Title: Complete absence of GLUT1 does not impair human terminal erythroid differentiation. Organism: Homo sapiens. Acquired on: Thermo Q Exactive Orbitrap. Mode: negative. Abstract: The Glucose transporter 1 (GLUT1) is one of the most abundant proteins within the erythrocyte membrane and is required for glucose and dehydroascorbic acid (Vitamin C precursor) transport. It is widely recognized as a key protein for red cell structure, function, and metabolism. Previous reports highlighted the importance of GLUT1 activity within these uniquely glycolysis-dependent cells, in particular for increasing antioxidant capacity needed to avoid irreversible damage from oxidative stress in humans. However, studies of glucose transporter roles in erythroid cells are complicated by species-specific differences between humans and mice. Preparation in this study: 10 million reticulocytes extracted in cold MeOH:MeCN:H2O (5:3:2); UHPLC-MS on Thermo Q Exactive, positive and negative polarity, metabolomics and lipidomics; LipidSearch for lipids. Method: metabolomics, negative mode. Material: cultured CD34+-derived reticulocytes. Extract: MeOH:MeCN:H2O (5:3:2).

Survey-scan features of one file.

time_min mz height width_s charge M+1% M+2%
3.88 254.8093 4.9e3 8 - - -
3.88 172.8886 3.5e3 18 - - -
3.88 157.0494 3.5e3 8 - - -
3.89 336.8982 1.3e4 10 - - -
3.89 118.9501 6.9e3 17 - - -
3.89 276.8614 6.9e3 7 - - -
3.89 252.9239 6.5e3 7 - - -
3.89 175.8875 4.2e3 16 - - -
3.89 316.7788 3.7e3 3 - - -
3.89 540.3299 3.6e3 3 - - -
3.90 296.8197 5.2e3 6 - - -
3.90 199.9460 4.7e3 7 - - -
3.90 278.9202 3.8e3 4 - - -
3.90 123.0073 3.7e3 4 - - -
3.91 198.9533 4.0e4 11 - - -
3.91 254.9130 4.3e3 6 - - -
3.91 256.8654 3.8e3 7 - - -
3.92 118.9312 1.4e4 6 - - -
3.92 197.9570 1.1e4 11 - - -
3.92 216.9277 6.9e3 10 - - -
3.92 272.8940 5.1e3 7 - - -
3.92 270.8885 5.0e3 8 - - -
3.92 158.9491 4.3e3 8 - - -
3.92 141.0907 3.9e3 9 - - -
3.92 152.9380 3.8e3 17 - - -
3.92 137.0342 3.7e3 5 - - -
3.92 220.9356 3.5e3 8 - - -
3.92 187.0602 2.7e3 4 - - -
3.93 176.8866 3.8e3 7 - - -
3.93 196.9280 3.8e3 6 - - -
3.93 182.8605 3.6e3 2 - - -
3.93 147.0270 2.8e3 7 - - -
3.94 178.8872 7.0e3 26 - - -
3.95 106.0395 1.6e4 5 - - -
3.95 212.8487 5.3e3 8 - - -
3.95 216.8872 4.3e3 8 - - -
3.95 314.8646 3.8e3 3 - - -
3.95 298.8430 3.3e3 5 - - -
3.95 181.9462 3.3e3 10 - - -
3.95 730.1779 3.0e3 6 - - -
3.95 110.9685 2.5e3 7 - - -
3.95 214.9388 3.5e3 11 - - -
3.95 448.0036 3.1e3 8 - - -
3.95 166.9353 2.6e3 10 - - -
3.96 667.1407 2.4e3 5 - - -
3.97 122.9680 3.3e3 3 - - -
3.97 222.9312 3.0e3 7 - - -
3.97 206.9668 2.8e3 5 - - -
3.97 284.8003 2.2e3 3 - - -
3.98 256.8459 1.6e4 16 - - -
3.98 266.9416 4.4e3 9 - - -
3.98 278.8839 3.6e3 11 - - -
3.98 127.0750 2.5e3 15 - - -
3.99 307.0650 2.9e3 5 - - -
3.99 82.0394 2.8e3 12 - - -
3.99 211.0395 2.8e3 7 - - -
4.00 156.9198 3.7e4 21 - - -
4.00 220.9129 2.8e4 10 - - -
4.00 164.9559 2.1e4 20 - - -
4.00 178.9716 1.8e4 18 - - -
4.00 198.9170 1.2e4 13 - - -
4.00 196.8682 8.8e3 10 - - -
4.00 121.9425 3.9e3 9 - - -
4.00 196.9825 3.8e3 8 - - -
4.00 221.9130 3.4e3 5 - - -
4.00 198.8653 3.2e3 7 - - -
4.00 180.8894 3.1e3 6 - - -
4.00 224.8944 3.0e3 9 - - -
4.00 186.9285 3.0e3 9 - - -
4.00 278.9315 2.7e3 5 - - -
4.00 96.9205 2.3e3 3 - - -
4.00 259.8528 1.7e3 3 - - -
4.00 134.9717 1.4e4 39 - - -
4.00 104.9523 1.2e4 16 - - -
4.00 248.9391 9.4e3 11 - - -
4.00 302.9163 5.3e3 7 - - -
4.00 186.9380 4.8e3 12 - - -
4.00 278.8278 4.1e3 13 - - -
4.00 291.0072 4.0e3 8 - - -
4.00 264.8558 3.1e3 12 - - -
4.00 136.9607 2.5e3 7 - - -
4.00 260.8794 2.1e3 6 - - -
4.01 200.9537 7.2e3 9 - - -
4.01 101.9793 6.1e3 11 - - -
4.01 224.9332 5.9e3 9 - - -
4.01 392.8805 5.5e3 10 - - -
4.01 138.9975 5.3e3 10 - - -
4.01 396.9713 5.1e3 6 - - -
4.01 372.9270 3.8e3 8 - - -
4.01 344.8747 3.3e3 4 - - -
4.01 549.9519 3.0e3 10 - - -
4.02 246.9808 4.2e4 9 - - -
4.02 181.0084 3.1e4 9 - - -
4.02 180.9251 2.8e4 10 - - -
4.02 206.8971 2.7e4 11 - - -
4.02 176.9826 1.9e4 14 - - -
4.02 178.9019 1.9e4 11 - - -
4.02 204.9125 1.6e4 9 - - -
4.02 220.9439 1.5e4 9 - - -
4.02 262.9290 1.2e4 8 - - -
4.02 206.9281 1.2e4 10 - - -
4.02 294.9033 1.2e4 8 - - -
4.02 178.9329 1.1e4 10 - - -
4.02 352.9454 1.1e4 7 - - -
4.02 122.9661 1.1e4 9 - - -
4.02 272.9004 8.8e3 9 - - -
4.02 184.9149 8.6e3 8 - - -
4.02 248.9132 8.3e3 11 - - -
4.02 308.9157 8.2e3 11 - - -
4.02 182.9222 7.9e3 10 - - -
4.02 198.9307 7.4e3 17 - - -
4.02 304.9397 6.3e3 9 - - -
4.02 246.8902 6.0e3 10 - - -
4.02 156.9637 5.7e3 7 - - -
4.02 223.0195 5.3e3 9 - - -
4.02 260.8482 5.2e3 11 - - -
4.02 262.8715 5.1e3 6 - - -
4.02 326.8776 4.7e3 8 - - -
4.02 207.8972 4.2e3 10 - - -
4.02 210.9174 4.0e3 13 - - -
4.02 394.8960 3.9e3 8 - - -
4.02 263.0123 3.9e3 8 - - -
4.02 416.8415 3.6e3 7 - - -
4.02 344.9579 3.1e3 7 - - -
4.02 200.8883 3.1e3 6 - - -
4.02 346.8586 2.5e3 4 - - -
4.02 386.9423 2.3e3 9 - - -
4.03 99.0048 5.9e4 10 - - -
4.03 228.9312 4.7e4 10 - - -
4.03 102.9552 3.3e4 14 - - -
4.03 166.9926 3.1e4 11 - - -
4.03 310.9348 2.4e4 8 - - -
4.03 256.9265 2.1e4 9 - - -
4.03 100.9840 2.0e4 20 - - -
4.03 222.9361 1.7e4 10 - - -
4.03 162.9668 1.7e4 25 - - -
4.03 244.9054 1.6e4 9 - - -
4.03 314.9686 1.4e4 10 - - -
4.03 246.8975 9.7e3 8 - - -
4.03 326.9085 9.6e3 9 - - -
4.03 310.8774 9.5e3 8 - - -
4.03 286.8903 9.1e3 9 - - -
4.03 262.9549 8.0e3 9 - - -
4.03 164.9769 7.6e3 7 - - -
4.03 182.9877 7.2e3 9 - - -
4.03 392.9379 7.1e3 7 - - -
4.03 302.9474 5.7e3 6 - - -
4.03 344.9317 5.2e3 8 - - -
4.03 288.9317 4.7e3 10 - - -
4.03 368.9191 4.7e3 8 - - -
4.03 328.9008 4.7e3 8 - - -
4.03 420.9328 4.5e3 8 - - -
4.03 458.9096 4.3e3 7 - - -
4.03 254.9261 4.2e3 11 - - -
4.03 159.9380 3.9e3 12 - - -
4.03 142.9948 3.8e3 9 - - -
4.03 314.8852 3.7e3 6 - - -
4.03 330.9998 3.7e3 9 - - -
4.03 382.9558 3.6e3 8 - - -
4.03 434.9482 3.5e3 9 - - -
4.03 178.9783 3.5e3 12 - - -
4.03 350.8389 3.4e3 7 - - -
4.03 408.9118 3.1e3 8 - - -
4.03 248.8947 3.1e3 3 - - -
4.03 320.9135 2.8e3 4 - - -
4.03 410.9041 2.4e3 5 - - -
4.03 350.9448 2.4e3 3 - - -
4.03 474.9407 1.9e3 4 - - -
4.04 244.9628 1.2e4 10 - - -
4.04 129.9744 1.0e4 10 - - -
4.04 260.9054 9.5e3 8 - - -
4.04 416.8991 6.7e3 6 - - -
4.04 284.8671 6.1e3 9 - - -
4.04 368.9765 5.7e3 7 - - -
4.04 324.9137 4.7e3 10 - - -
4.04 354.9036 4.6e3 7 - - -
4.04 330.9163 3.9e3 9 - - -
4.04 444.8938 3.9e3 10 - - -
4.04 440.8601 3.6e3 5 - - -
4.04 345.0153 3.0e3 6 - - -
4.04 276.9082 2.9e3 10 - - -
4.04 396.8881 2.7e3 5 - - -
4.04 260.9754 2.7e3 6 - - -
4.04 245.8745 2.3e3 4 - - -
4.04 284.9158 2.2e3 7 - - -
4.04 247.9375 1.7e3 6 - - -
4.05 270.9422 2.9e4 9 - - -
4.05 188.9383 2.8e4 8 - - -
4.05 286.9735 2.3e4 8 - - -
4.05 244.8743 1.5e4 10 - - -
4.05 376.9064 1.3e4 8 - - -
4.05 334.8960 1.3e4 9 - - -
4.05 286.9162 1.2e4 10 - - -
4.05 338.9295 1.1e4 10 - - -
4.05 143.9901 1.0e4 9 - - -
4.05 400.8676 1.0e4 6 - - -
4.05 230.9470 9.8e3 10 - - -
4.05 208.9203 9.5e3 14 - - -
4.05 290.9242 7.0e3 9 - - -
4.05 352.8627 6.9e3 8 - - -
4.05 282.9577 6.5e3 6 - - -
4.05 108.0052 5.9e3 7 - - -
4.05 236.8610 5.0e3 7 - - -
4.05 368.8932 4.7e3 10 - - -
4.05 238.8845 4.2e3 7 - - -
4.05 234.9233 4.2e3 10 - - -
4.05 198.8915 4.2e3 11 - - -
4.05 258.9128 4.1e3 9 - - -
4.05 340.9452 3.5e3 9 - - -
4.05 316.9841 3.3e3 6 - - -
4.05 302.8642 2.9e3 7 - - -
4.05 368.8362 2.9e3 5 - - -
4.05 182.9666 2.8e3 5 - - -
4.05 224.9152 2.7e3 12 - - -
4.05 370.9348 2.6e3 4 - - -
4.05 110.0232 2.5e3 18 - - -
4.05 284.8982 2.5e3 7 - - -
4.05 246.9598 2.4e3 5 - - -
4.05 278.9031 2.4e3 10 - - -
4.05 137.0342 2.1e3 4 - - -
4.05 300.8099 1.6e3 7 - - -
4.06 190.9540 5.9e4 12 - - -
4.06 232.9650 4.9e4 10 1 6 -
4.06 218.9492 2.2e4 10 - - -
4.06 272.9579 2.2e4 10 - - -
4.06 268.9242 1.6e4 9 - - -
4.06 152.9769 1.5e4 12 - - -
4.06 91.0204 1.4e4 4 - - -
4.06 258.9421 8.6e3 9 - - -
4.06 268.9421 8.0e3 11 - - -
4.06 209.0036 7.6e3 10 - - -
4.06 220.9181 7.1e3 9 - - -
4.06 240.9454 7.0e3 18 - - -
4.06 378.9221 6.5e3 7 - - -
4.06 350.8699 5.9e3 7 - - -
4.06 362.8910 5.6e3 9 - - -
4.06 194.9877 5.5e3 10 - - -
4.06 150.9612 5.3e3 8 - - -
4.06 198.9649 5.2e3 9 - - -
4.06 312.8931 5.1e3 10 - - -
4.06 184.9490 3.6e3 13 - - -
4.06 179.9021 3.6e3 9 - - -
4.06 378.8645 3.4e3 8 - - -
4.06 264.9260 3.3e3 7 - - -
4.06 206.9491 3.2e3 9 - - -
4.06 244.8972 3.2e3 13 - - -
4.06 128.9791 3.0e3 10 - - -
4.06 144.9742 2.8e3 8 - - -
4.06 158.9429 2.5e3 7 - - -
4.06 370.9034 2.2e3 7 - - -
4.06 474.8833 1.8e3 3 - - -
4.06 340.8876 1.7e3 3 - - -
4.06 296.9190 1.3e4 10 - - -
4.06 328.9841 1.1e4 9 - - -
4.06 300.9527 7.3e3 12 - - -
4.06 288.9007 4.7e3 10 - - -
4.06 330.8979 4.3e3 7 - - -
4.06 276.9915 4.2e3 7 - - -
4.06 482.8706 4.0e3 8 - - -
4.06 248.9964 3.8e3 10 - - -
4.06 202.9517 3.5e3 6 - - -
4.06 234.9808 3.0e3 10 - - -
4.06 312.8621 3.0e3 9 - - -
4.06 289.9480 2.5e3 7 - - -
4.06 330.8401 2.2e3 12 - - -
4.06 354.8594 2.2e3 7 - - -
4.06 506.8316 2.1e3 3 - - -
4.06 484.8859 2.0e3 4 - - -
4.07 354.9610 6.4e3 7 - - -
4.07 402.8832 3.5e3 7 - - -
4.08 116.9710 3.2e4 8 - - -
4.08 76.9684 1.4e4 35 - - -
4.08 460.9253 2.7e3 6 - - -
4.09 138.9862 2.2e3 6 - - -
4.09 138.9401 1.8e3 7 - - -
4.09 242.8668 1.4e3 6 - - -
4.10 91.0204 1.1e4 4 - - -
4.10 448.0036 2.4e3 3 - - -
4.10 177.8879 2.4e3 7 - - -
4.10 274.8858 2.2e3 4 - - -
4.10 124.9818 2.0e3 4 - - -
4.10 154.8832 1.9e3 7 - - -
4.10 114.9884 1.6e3 4 - - -
4.11 207.9444 2.0e3 13 - - -
4.11 213.0551 1.8e3 5 - - -
4.11 370.8901 1.7e3 6 - - -
4.13 164.9628 3.8e3 14 - - -
4.13 157.0106 3.2e3 12 - - -
4.13 256.8653 2.4e3 16 - - -
4.13 191.1068 2.2e3 4 - - -
4.13 184.9847 2.1e3 8 - - -
4.13 198.8652 1.9e3 6 - - -
4.13 328.8924 1.7e3 3 - - -
4.13 344.8747 1.7e3 7 - - -
4.13 222.9152 1.5e3 8 - - -
4.14 396.8882 1.7e3 9 - - -
4.15 340.8878 1.4e3 5 - - -
4.16 224.0313 1.8e3 5 - - -
4.16 80.9152 1.7e3 3 - - -
4.16 250.9103 1.6e3 4 - - -
4.16 134.0233 1.3e3 5 - - -
4.17 266.9051 1.4e3 5 - - -
4.18 147.0267 1.8e3 4 - - -
4.18 155.9457 1.8e3 15 - - -
4.18 200.8884 1.6e3 5 - - -
4.18 416.8416 1.6e3 3 - - -
4.18 162.8872 1.5e3 5 - - -
4.18 345.0151 1.5e3 3 - - -
4.18 91.0204 1.2e4 25 - - -
4.18 158.8919 1.2e4 4 - - -
4.18 240.0635 2.4e3 5 - - -
4.18 118.0396 2.3e3 36 - - -
4.18 158.0810 1.9e3 12 - - -
4.18 803.1051 1.9e3 7 - - -
4.18 116.9580 1.7e3 7 - - -
4.18 108.0439 1.6e3 7 - - -
4.18 220.9357 1.4e3 11 - - -
4.18 87.0435 1.4e3 11 - - -
4.18 304.9641 1.3e3 9 - - -
4.19 133.0128 1.9e3 17 - - -
4.19 448.0037 1.8e3 3 - - -
4.19 641.1263 1.7e3 5 - - -
4.19 340.7956 1.7e3 5 - - -
4.19 377.0037 1.5e3 12 - - -
4.19 216.0541 1.5e3 4 - - -
4.19 114.0546 1.3e3 13 - - -
4.20 140.9846 3.1e3 8 - - -
4.20 254.8647 2.3e3 26 - - -
4.20 91.0283 1.6e3 3 - - -
4.21 250.8668 1.5e3 6 - - -
4.21 110.0345 1.5e3 5 - - -
4.21 208.9338 1.4e3 4 - - -
4.21 224.0318 1.4e3 4 - - -
4.21 731.1759 1.4e3 14 - - -
4.21 192.9255 1.4e3 3 - - -
4.21 350.8600 1.3e3 7 - - -
4.22 253.8657 1.9e3 21 - - -
4.22 508.1214 1.7e3 10 - - -
4.22 115.0498 1.7e3 14 - - -
4.22 375.2933 1.5e3 4 - - -
4.22 237.9159 1.3e3 7 - - -
4.23 241.8697 1.9e3 14 - - -
4.23 378.8646 1.7e3 5 - - -
4.23 168.9982 1.3e3 4 - - -
4.23 316.8469 1.1e3 5 - - -
4.24 259.8527 1.3e3 6 - - -
4.24 158.8918 1.0e4 3 - - -
4.24 671.0995 2.1e3 12 - - -
4.24 241.0620 1.3e3 4 - - -
4.25 106.0395 1.3e4 6 - - -
4.25 78.9172 2.2e3 3 - - -
4.25 103.0021 1.9e3 10 - - -
4.25 88.0024 1.8e3 13 - - -
4.25 280.9571 1.6e3 3 - - -
4.26 80.9152 3.5e3 4 - - -
4.26 123.0549 1.8e3 13 - - -
4.26 281.2483 1.3e3 5 - - -
4.27 258.9208 2.0e3 22 - - -
4.27 158.9429 1.2e3 6 - - -
4.28 240.0635 2.6e3 5 - - -
4.28 137.0342 2.2e3 13 - - -
4.28 176.9481 1.8e3 7 - - -
4.28 344.8557 1.3e3 8 - - -
4.28 449.0427 1.3e3 4 - - -
4.29 180.8893 2.0e3 15 - - -
4.29 115.0022 1.9e3 24 - - -
4.29 581.1401 1.9e3 16 - - -
4.29 91.0283 1.9e3 8 - - -
4.29 154.9739 1.7e3 5 - - -
4.29 132.0553 1.5e3 8 - - -
4.29 158.8919 1.3e4 9 - - -
4.29 161.9124 2.0e3 8 - - -
4.29 187.1330 1.5e3 18 - - -
4.29 107.0235 1.2e3 10 - - -
4.30 237.0908 1.6e3 9 - - -
4.30 641.1264 1.6e3 9 - - -
4.30 248.8946 1.3e3 5 - - -
4.30 148.0503 1.2e3 4 - - -
4.31 315.8935 1.8e3 18 - - -
4.31 684.1734 1.6e3 5 - - -
4.32 270.8598 5.9e3 29 - - -
4.32 274.8792 2.5e3 11 - - -
4.32 190.8874 2.2e3 16 - - -
4.32 280.9571 2.1e3 4 - - -
4.32 228.0297 1.7e3 7 - - -
4.32 158.9491 1.5e3 5 - - -
4.32 186.0632 1.5e3 5 - - -
4.32 150.0547 1.5e3 7 - - -
4.32 262.8716 1.4e3 11 - - -
4.32 302.9163 1.3e3 5 - - -
4.32 302.9392 1.3e3 7 - - -
4.33 218.9627 1.7e3 17 - - -
4.33 170.0447 1.4e3 15 - - -
4.33 214.9387 1.3e3 5 - - -
4.34 116.0702 1.5e3 13 - - -
4.34 817.1581 1.4e3 3 - - -
4.35 99.0072 1.9e3 4 - - -
4.36 330.9163 1.7e3 14 - - -
4.36 672.1002 1.4e3 7 - - -
4.36 284.2675 1.4e3 5 - - -
